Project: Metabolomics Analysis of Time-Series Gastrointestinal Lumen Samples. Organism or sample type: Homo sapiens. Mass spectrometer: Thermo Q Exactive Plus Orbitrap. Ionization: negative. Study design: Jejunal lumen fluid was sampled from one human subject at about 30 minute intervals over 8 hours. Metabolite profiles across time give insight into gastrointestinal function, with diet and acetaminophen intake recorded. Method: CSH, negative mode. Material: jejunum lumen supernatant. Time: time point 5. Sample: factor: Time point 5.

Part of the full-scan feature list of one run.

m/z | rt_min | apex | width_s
282.9747 | 12.01 | 1.4e5 | 5
142.0217 | 12.01 | 8.7e4 | 4
332.9945 | 12.03 | 7.5e4 | 10
316.9837 | 12.03 | 7.0e4 | 4
212.0548 | 12.04 | 3.5e5 | 10
820.6408 | 12.04 | 2.8e5 | 5
885.9352 | 12.04 | 1.8e5 | 5
213.0214 | 12.04 | 1.7e5 | 8
778.5933 | 12.04 | 1.7e5 | 5
795.5920 | 12.04 | 1.3e5 | 3
210.0585 | 12.05 | 2.6e5 | 57
705.5516 | 12.05 | 2.0e5 | 3
1013.8224 | 12.05 | 1.5e5 | 9
128.0031 | 12.05 | 1.5e5 | 3
297.2426 | 12.05 | 7.8e4 | 9
482.3320 | 12.06 | 1.7e5 | 4
198.0513 | 12.06 | 7.2e4 | 10
141.0462 | 12.08 | 2.8e5 | 7
135.0344 | 12.08 | 2.3e5 | 8
215.0807 | 12.08 | 1.2e5 | 2
439.2823 | 12.08 | 2.8e5 | 22
1056.8719 | 12.08 | 2.3e5 | 13
334.1060 | 12.08 | 1.4e5 | 4
892.6796 | 12.08 | 1.4e5 | 5
338.9362 | 12.08 | 7.3e4 | 6
444.9834 | 12.09 | 1.7e5 | 4
268.1158 | 12.10 | 7.5e4 | 6
118.9680 | 12.11 | 3.0e5 | 25
201.0242 | 12.11 | 7.9e4 | 6
266.9623 | 12.11 | 2.2e5 | 4
233.1538 | 12.11 | 1.6e5 | 4
137.0342 | 12.11 | 1.3e5 | 1
160.0964 | 12.11 | 7.4e4 | 6
551.0308 | 12.11 | 7.2e4 | 3
394.2856 | 12.13 | 4.5e5 | 36
379.2670 | 12.13 | 4.1e5 | 27
420.3217 | 12.13 | 3.1e5 | 8
1073.8428 | 12.13 | 2.5e5 | 3
1117.8929 | 12.13 | 2.3e5 | 5
333.2621 | 12.13 | 2.1e5 | 11
220.0191 | 12.13 | 1.9e5 | 7
927.9839 | 12.13 | 1.9e5 | 2
435.3388 | 12.13 | 1.7e5 | 2
891.6779 | 12.13 | 1.5e5 | 3
1014.8247 | 12.13 | 1.4e5 | 3
497.0003 | 12.13 | 8.2e4 | 8
391.1468 | 12.13 | 7.9e4 | 10
209.0658 | 12.13 | 7.7e4 | 4
320.9704 | 12.13 | 7.3e4 | 9
407.1868 | 12.13 | 6.8e4 | 4
126.0909 | 12.14 | 3.9e5 | 29
226.0535 | 12.14 | 1.8e5 | 4
394.2618 | 12.14 | 1.5e5 | 5
212.1027 | 12.14 | 1.3e5 | 6
508.3742 | 12.14 | 7.3e4 | 5
140.9847 | 12.15 | 2.8e5 | 10
265.1469 | 12.15 | 1.6e5 | 3
370.2428 | 12.16 | 2.7e5 | 30
129.0542 | 12.16 | 2.0e5 | 15
241.1055 | 12.16 | 1.4e5 | 9
245.0672 | 12.16 | 7.1e4 | 5
118.0283 | 12.17 | 2.5e5 | 6
339.1988 | 12.17 | 1.4e5 | 3
505.3544 | 12.17 | 7.8e4 | 4
150.0546 | 12.18 | 1.5e5 | 5
417.3040 | 12.18 | 1.1e5 | 3
197.0781 | 12.18 | 7.7e4 | 6
426.9809 | 12.19 | 1.8e5 | 4
213.0891 | 12.19 | 1.7e5 | 15
158.1253 | 12.19 | 1.3e5 | 12
150.0004 | 12.19 | 7.2e4 | 13
393.1705 | 12.20 | 7.6e4 | 22
1057.8716 | 12.20 | 7.4e4 | 4
425.3373 | 12.20 | 7.3e4 | 11
1115.8906 | 12.20 | 4.3e5 | 13
1055.8688 | 12.20 | 2.6e5 | 5
417.3210 | 12.21 | 2.4e5 | 24
212.0469 | 12.21 | 1.7e5 | 10
213.1326 | 12.21 | 1.5e5 | 6
970.0292 | 12.22 | 1.4e5 | 3
198.0513 | 12.22 | 8.8e4 | 3
324.9208 | 12.22 | 7.2e4 | 5
1001.8031 | 12.22 | 6.9e4 | 4
137.0260 | 12.23 | 1.6e5 | 5
212.9263 | 12.24 | 2.5e5 | 6
135.0343 | 12.24 | 2.2e5 | 6
334.1057 | 12.24 | 1.1e5 | 11
212.0210 | 12.25 | 7.5e5 | 6
141.0104 | 12.26 | 1.6e5 | 6
370.2583 | 12.26 | 1.3e5 | 8
282.9748 | 12.26 | 1.2e5 | 3
252.9464 | 12.26 | 7.4e4 | 5
213.0143 | 12.27 | 1.4e5 | 3
304.2078 | 12.27 | 9.9e4 | 4
1013.0806 | 12.29 | 1.2e5 | 2
215.0809 | 12.29 | 1.1e5 | 5
290.1753 | 12.29 | 1.8e5 | 12
325.1833 | 12.30 | 7.5e5 | 38
311.1678 | 12.30 | 7.5e5 | 38
129.0906 | 12.30 | 3.7e5 | 19
